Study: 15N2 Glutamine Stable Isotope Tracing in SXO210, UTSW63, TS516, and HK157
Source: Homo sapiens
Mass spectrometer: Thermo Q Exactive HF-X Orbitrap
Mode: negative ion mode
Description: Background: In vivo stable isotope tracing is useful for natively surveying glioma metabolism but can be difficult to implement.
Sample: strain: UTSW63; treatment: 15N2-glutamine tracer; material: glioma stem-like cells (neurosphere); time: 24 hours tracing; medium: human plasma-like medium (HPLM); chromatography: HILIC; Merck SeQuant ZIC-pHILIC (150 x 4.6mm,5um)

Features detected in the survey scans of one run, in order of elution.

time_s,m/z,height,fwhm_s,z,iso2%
67,319.231,5.3e5,7,-,-
67,291.163,4.8e5,7,-,-
67,742.539,4.8e5,8,1,-
67,293.179,4.4e5,8,-,-
67,790.561,4.2e5,9,1,26
67,719.487,4.0e5,5,1,-
67,840.576,3.9e5,9,1,-
67,861.550,3.7e5,16,1,-
67,744.555,3.6e5,7,1,-
67,750.545,3.6e5,7,1,-
67,752.560,3.5e5,7,1,-
67,305.179,3.4e5,7,1,-
67,309.280,3.4e5,7,-,-
67,733.503,3.2e5,7,1,-
67,101.024,2.8e5,143,-,-
67,688.492,2.8e5,8,1,-
67,716.524,2.7e5,7,1,-
67,768.555,2.7e5,7,1,-
67,700.528,2.7e5,7,1,-
67,786.529,2.4e5,19,1,-
67,814.560,2.3e5,9,1,-
67,842.592,2.3e5,14,-,-
67,303.233,2.2e5,8,-,-
67,726.545,2.2e5,7,1,-
67,724.529,2.2e5,7,1,-
67,722.513,2.1e5,7,1,-
67,269.131,2.1e5,8,-,-
67,714.508,1.9e5,8,1,-
67,321.174,1.9e5,7,-,-
67,212.021,1.9e5,5,-,-
67,319.194,1.8e5,7,-,-
67,295.137,1.7e5,7,-,-
67,780.591,1.6e5,6,1,-
67,279.163,1.5e5,8,-,-
67,740.523,1.4e5,8,-,-
67,915.596,1.4e5,8,-,-
67,728.560,1.3e5,8,1,-
67,764.524,1.3e5,14,-,-
67,240.059,1.2e5,7,-,-
67,794.570,1.2e5,6,-,-
67,859.534,1.2e5,12,-,-
67,345.282,1.1e5,13,-,-
67,810.529,1.1e5,12,-,-
67,96.009,9.9e4,14,-,-
67,796.586,9.0e4,17,-,-
67,183.012,8.7e4,9,-,-
67,70.817,8.6e4,8,-,-
67,776.560,8.5e4,9,-,-
67,136.015,8.5e4,8,-,-
67,771.518,8.5e4,6,-,-
67,301.217,8.0e4,8,-,-
67,145.050,7.8e4,9,-,-
67,123.020,7.0e4,8,-,-
67,214.189,6.8e4,8,-,-
67,77.640,5.8e4,7,-,-
67,77.629,4.9e4,8,-,-
69,283.354,5.7e5,6,1,-
69,307.264,3.9e5,8,-,-
69,863.566,3.0e5,10,1,27
69,283.271,2.5e5,8,-,-
69,835.534,2.3e5,12,1,-
69,760.513,1.5e5,16,1,-
69,169.030,1.5e5,13,-,-
69,283.279,1.3e5,12,-,-
69,283.239,1.3e5,9,-,-
69,870.623,1.3e5,9,-,-
69,868.607,1.2e5,9,-,-
69,187.097,9.7e4,12,-,-
69,252.073,9.5e4,8,-,-
69,283.293,8.2e4,9,-,-
69,112.004,8.0e4,8,-,-
69,728.523,5.8e4,20,-,-
69,168.949,5.0e4,13,-,-
70,220.083,5.9e5,9,1,-
70,812.545,3.6e5,17,1,-
70,225.072,3.3e5,8,-,-
70,165.040,3.2e5,7,-,-
70,236.096,2.4e5,7,-,-
70,255.245,2.1e5,7,-,-
70,299.259,2.1e5,9,-,-
70,255.209,1.8e5,10,-,-
70,838.561,1.7e5,13,1,-
70,213.018,1.5e5,7,-,-
70,883.535,1.1e5,14,-,-
70,307.195,1.0e5,7,-,-
70,211.134,9.7e4,7,-,-
70,337.236,9.4e4,8,-,-
70,249.153,9.1e4,8,-,-
70,353.200,7.5e4,9,-,-
70,124.040,6.3e4,21,-,-
70,98.620,6.1e4,10,-,-
70,94.997,6.1e4,7,-,-
70,762.585,5.8e4,19,-,-
70,77.584,4.6e4,10,-,-
71,255.225,5.8e5,8,-,-
71,283.351,5.5e5,13,1,-
71,269.212,3.6e5,15,1,-
71,213.186,3.2e5,15,-,-
71,317.250,1.6e5,14,-,-
71,225.186,1.4e5,14,-,-
71,265.157,1.1e5,7,-,-
71,111.009,9.0e4,16,-,-
71,299.201,8.1e4,8,-,-
71,119.025,5.9e4,8,-,-
71,659.412,5.3e4,16,-,-
71,125.024,5.3e4,8,-,-
72,121.031,3.8e5,9,-,-
72,165.019,3.2e5,10,-,-
72,96.960,2.7e5,20,-,-
72,122.024,1.4e5,10,-,-
72,225.062,8.2e4,7,-,-
72,197.154,8.1e4,11,-,-
72,113.061,7.2e4,24,-,-
72,295.227,7.0e4,9,-,-
72,101.079,6.7e4,24,-,-
72,120.038,6.6e4,40,-,-
72,127.076,6.2e4,16,-,-
72,149.009,6.0e4,16,-,-
72,509.288,5.7e4,14,-,-
72,135.916,4.1e4,12,-,-
72,101.042,3.8e4,11,-,-
76,211.056,2.7e5,8,-,-
76,135.974,8.2e4,23,-,-
76,142.051,7.6e4,19,-,-
76,155.071,7.1e4,19,-,-
76,239.096,7.1e4,9,-,-
76,153.030,4.1e4,8,-,-
76,256.241,3.4e4,12,-,-
77,255.159,3.8e5,14,-,-
77,118.992,3.2e5,6,-,-
77,257.175,2.9e5,16,-,-
77,283.178,2.1e5,14,1,-
77,271.228,2.1e5,13,-,-
77,761.581,1.2e5,22,-,-
77,269.139,1.2e5,8,-,-
77,99.009,8.7e4,38,-,-
77,729.563,7.3e4,5,-,-
77,495.273,7.1e4,6,-,-
77,241.181,6.5e4,9,-,-
77,204.088,5.4e4,11,-,-
77,237.080,5.1e4,8,-,-
77,792.575,5.1e4,12,-,-
77,199.222,3.9e4,6,-,-
77,168.994,3.8e4,15,-,-
77,201.149,3.6e4,10,-,-
77,139.999,3.2e4,10,-,-
77,112.040,3.2e4,32,-,-
78,185.154,3.9e5,12,1,-
78,255.226,3.5e5,12,-,-
78,245.935,1.0e5,7,-,-
78,662.477,8.4e4,21,-,-
78,379.252,8.0e4,24,-,-
78,463.265,6.7e4,21,2,-
78,284.260,6.6e4,14,-,-
78,88.048,6.6e4,17,-,-
78,165.979,6.1e4,6,-,-
78,157.050,5.9e4,31,-,-
78,227.165,5.3e4,15,-,-
78,251.141,5.1e4,9,-,-
78,183.139,5.0e4,16,-,-
78,846.587,4.2e4,25,-,-
78,283.191,4.1e4,9,-,-
78,325.076,3.2e4,7,-,-
79,127.015,7.4e4,161,-,-
79,138.940,6.5e4,17,-,-
79,221.131,4.4e4,8,-,-
79,105.019,3.6e4,35,-,-
79,257.139,2.8e4,9,-,-
80,170.028,1.1e5,9,-,-
80,348.275,8.7e4,24,-,-
80,135.045,6.1e4,37,-,-
80,481.257,5.8e4,20,-,-
80,99.045,5.7e4,29,-,-
80,283.247,4.3e4,8,-,-
80,199.097,3.5e4,17,-,-
80,138.031,3.4e4,15,-,-
80,272.231,3.4e4,13,-,-
81,580.362,7.1e4,32,-,-
81,781.595,4.4e4,8,-,-
81,663.480,4.2e4,6,-,-
81,213.015,4.0e4,9,-,-
81,384.831,4.0e4,29,-,-
81,763.597,3.7e4,10,-,-
81,253.123,3.3e4,10,-,-
81,89.026,3.0e4,8,-,-
81,149.024,3.0e4,14,-,-
81,818.556,2.8e4,14,-,-
83,213.149,1.2e5,14,-,-
83,130.992,7.4e4,8,-,-
83,223.064,5.4e4,6,-,-
83,152.035,4.7e4,10,-,-
83,365.267,3.9e4,29,-,-
83,156.066,3.4e4,14,-,-
83,182.009,2.7e4,14,-,-
84,96.977,2.1e5,13,-,-
84,253.144,1.1e5,14,-,-
84,209.154,1.0e5,13,-,-
84,261.066,4.5e4,17,-,-
84,123.020,3.8e4,9,-,-
84,155.037,3.7e4,16,-,-
84,123.045,3.0e4,13,-,-
85,236.078,1.8e5,12,-,-
85,151.040,1.1e5,12,-,-
85,188.111,9.2e4,13,-,-
85,197.040,5.5e4,7,-,-
85,127.040,3.6e4,24,-,-
85,315.254,2.9e4,15,-,-
86,225.007,1.1e5,16,-,-
86,506.288,3.0e4,24,-,-
86,385.111,2.9e4,14,-,-
87,94.997,1.4e5,20,-,-
88,193.100,1.8e5,13,-,-
88,249.032,1.0e5,9,-,-
88,109.040,4.9e4,30,-,-
88,506.325,3.9e4,28,-,-
88,183.004,3.9e4,9,-,-
88,94.030,3.0e4,19,-,-
90,146.024,2.7e5,10,1,-
90,137.027,2.0e5,7,-,-
90,209.094,7.0e4,9,-,-
90,83.025,5.4e4,56,-,-
90,373.045,2.6e4,21,-,-
91,156.991,5.5e5,7,-,-
91,173.118,1.1e5,12,-,-
91,162.019,6.8e4,10,-,-
91,199.134,6.3e4,21,-,-
91,94.975,4.2e4,29,-,-
91,182.964,4.1e4,46,-,-
91,126.056,3.8e4,31,-,-
91,79.957,3.3e4,15,-,-
92,85.999,1.3e5,118,-,-
92,255.310,1.2e5,7,-,-
92,86.025,8.3e4,43,-,-
92,136.943,5.6e4,9,-,-
92,131.071,2.6e4,6,-,-
93,138.019,3.6e5,9,-,-
93,155.037,4.4e4,10,-,-
93,258.028,3.5e4,12,-,-
93,179.056,3.0e4,19,-,-
94,150.002,5.0e4,16,-,-
94,201.113,4.5e4,31,-,-
94,149.009,3.9e4,8,-,-
94,168.030,2.9e4,14,-,-
94,141.055,2.7e4,10,-,-
95,167.020,2.0e5,49,-,-
95,221.081,1.7e5,9,-,-
95,143.075,9.2e4,8,-,-
95,554.346,5.5e4,45,-,-
95,504.309,3.1e4,22,-,-
95,796.586,2.9e4,10,-,-
95,78.959,2.8e4,14,-,-
97,132.923,1.3e5,53,-,-
97,185.118,9.5e4,24,-,-
97,73.018,5.0e4,8,-,-
97,100.985,4.4e4,19,-,-
97,101.042,3.4e4,8,-,-
98,321.220,1.5e5,37,-,-
98,227.129,6.4e4,12,-,-
98,309.170,5.9e4,31,-,-
98,379.216,5.9e4,21,-,-
98,342.228,4.7e4,14,-,-
98,160.935,4.0e4,32,-,-
98,116.972,3.5e4,21,-,-
98,99.020,3.1e4,14,-,-
99,96.970,1.7e5,43,-,-
99,130.051,3.0e4,26,-,-
100,96.977,3.5e5,23,-,-
100,255.237,9.5e4,6,-,-
100,111.937,5.4e4,19,-,-
100,87.046,5.1e4,9,-,-
100,154.966,4.7e4,9,-,-
100,254.961,4.6e4,16,-,-
100,283.273,4.4e4,7,-,-
100,144.992,4.0e4,27,-,-
100,449.750,2.9e4,10,-,-
100,728.524,2.8e4,13,-,-
101,187.134,1.7e5,13,-,-
101,270.207,1.7e5,14,-,-
101,91.040,3.6e4,45,-,-
102,159.102,7.1e4,8,-,-
102,215.032,4.8e4,23,-,-
102,156.944,3.2e4,15,-,-
102,138.937,2.7e4,8,-,-
104,135.915,1.0e5,21,-,-
104,77.969,8.2e4,42,-,-
104,479.297,6.4e4,39,-,-
104,141.092,5.8e4,9,-,-
104,154.965,5.4e4,43,-,-
104,135.942,5.1e4,23,-,-
104,137.910,4.0e4,48,-,-
104,76.957,3.9e4,23,-,-
104,292.891,3.3e4,9,-,-
104,215.165,3.1e4,17,-,-
104,125.024,2.8e4,7,-,-
105,500.278,6.8e4,38,-,-
105,117.034,6.7e4,15,-,-
105,136.076,5.0e4,10,-,-
105,103.040,4.9e4,22,-,-
105,135.948,4.6e4,6,-,-
105,191.999,4.0e4,9,-,-
105,155.035,3.5e4,7,-,-
106,502.293,1.0e5,45,1,-
106,100.951,1.0e5,9,-,-
106,329.190,7.2e4,16,-,-
106,215.056,4.7e4,6,-,-
106,168.103,4.1e4,6,-,-
106,108.902,2.7e4,8,-,-
107,163.076,5.6e5,9,1,-
107,355.073,1.1e5,9,-,-
107,195.079,1.0e5,9,-,-
107,418.069,7.3e4,7,-,-
107,74.007,5.3e4,13,-,-
107,174.964,2.7e4,14,-,-
108,224.801,1.4e5,10,-,-
108,206.012,8.4e4,6,-,-
108,102.056,3.1e4,9,-,-
109,100.965,5.1e5,10,-,-
109,200.129,4.3e5,8,1,-
109,248.973,2.0e5,169,-,-
109,94.982,2.0e5,14,-,-
109,100.940,1.7e5,5,-,-
109,165.979,1.7e5,8,-,-
109,422.327,1.3e5,48,-,-
109,136.942,1.0e5,20,-,-
109,80.965,9.3e4,10,-,-
109,256.192,8.4e4,10,-,-
109,476.278,7.3e4,23,-,-
109,150.989,6.8e4,41,-,-
109,140.986,5.2e4,32,-,-
109,84.951,4.9e4,6,-,-
109,141.013,4.9e4,17,-,-
109,464.314,4.3e4,41,-,-
109,449.249,4.0e4,32,-,-
109,135.954,2.7e4,12,-,-
110,220.887,3.6e5,5,-,-
110,236.861,2.7e5,6,-,-
110,102.950,2.6e5,7,-,-
110,82.954,1.9e5,7,-,-
110,238.858,1.7e5,5,-,-
110,222.884,1.5e5,5,-,-
110,300.891,5.6e4,12,-,-
110,385.111,3.7e4,35,-,-
110,185.923,3.7e4,6,-,-
110,98.691,3.6e4,5,-,-
110,118.992,3.5e4,28,-,-
112,100.964,5.6e5,5,-,-
112,171.102,3.8e5,19,1,-
112,183.926,1.7e5,7,-,-
112,255.087,9.3e4,28,-,-
112,480.309,9.2e4,35,-,-
112,96.985,8.3e4,51,-,-
112,94.005,4.5e4,24,-,-
112,530.325,4.2e4,42,-,-
112,384.829,4.1e4,21,-,-
112,196.025,3.5e4,9,-,-
113,96.977,3.7e5,6,-,-
113,213.964,3.4e5,7,-,-
113,232.924,2.1e5,30,-,-
113,241.039,1.7e5,19,-,-
113,109.942,1.6e5,19,-,-
113,450.262,1.6e5,28,1,-
113,299.026,7.8e4,42,-,-
113,436.283,5.7e4,23,-,-
113,249.082,5.7e4,10,-,-
113,188.038,5.0e4,6,-,-
113,315.041,4.8e4,9,-,-
113,137.970,3.9e4,39,-,-
113,435.251,3.2e4,15,-,-
114,139.938,3.0e5,54,-,-
114,478.294,2.7e5,41,-,-
114,98.955,1.7e5,7,-,-
114,156.001,1.5e5,60,-,-
114,136.991,8.6e4,44,-,-
114,452.278,7.3e4,28,-,-
114,714.508,6.2e4,3,-,-
114,145.040,5.8e4,7,-,-
114,213.113,3.6e4,8,-,-
114,76.982,3.6e4,12,-,-
114,861.549,3.4e4,14,-,-
115,185.027,2.6e5,7,-,-
115,621.304,9.3e4,20,1,-
115,115.920,7.8e4,10,-,-
115,99.045,4.2e4,21,-,-
115,597.305,3.2e4,20,-,-
115,117.928,3.1e4,13,-,-
115,94.030,2.9e4,8,-,-
116,285.126,4.6e5,15,1,-
116,197.048,1.5e5,7,-,-
116,249.077,9.3e4,14,-,-
116,158.975,6.8e4,5,-,-
116,136.943,6.6e4,10,-,-
116,232.979,5.0e4,38,-,-
116,242.104,4.4e4,8,-,-
116,497.167,4.2e4,24,-,-
116,79.957,4.2e4,17,-,-
116,144.992,4.1e4,50,-,-
116,143.991,3.0e4,6,-,-
117,145.087,1.4e5,7,-,-
117,141.937,7.7e4,41,-,-
117,141.923,5.7e4,53,-,-
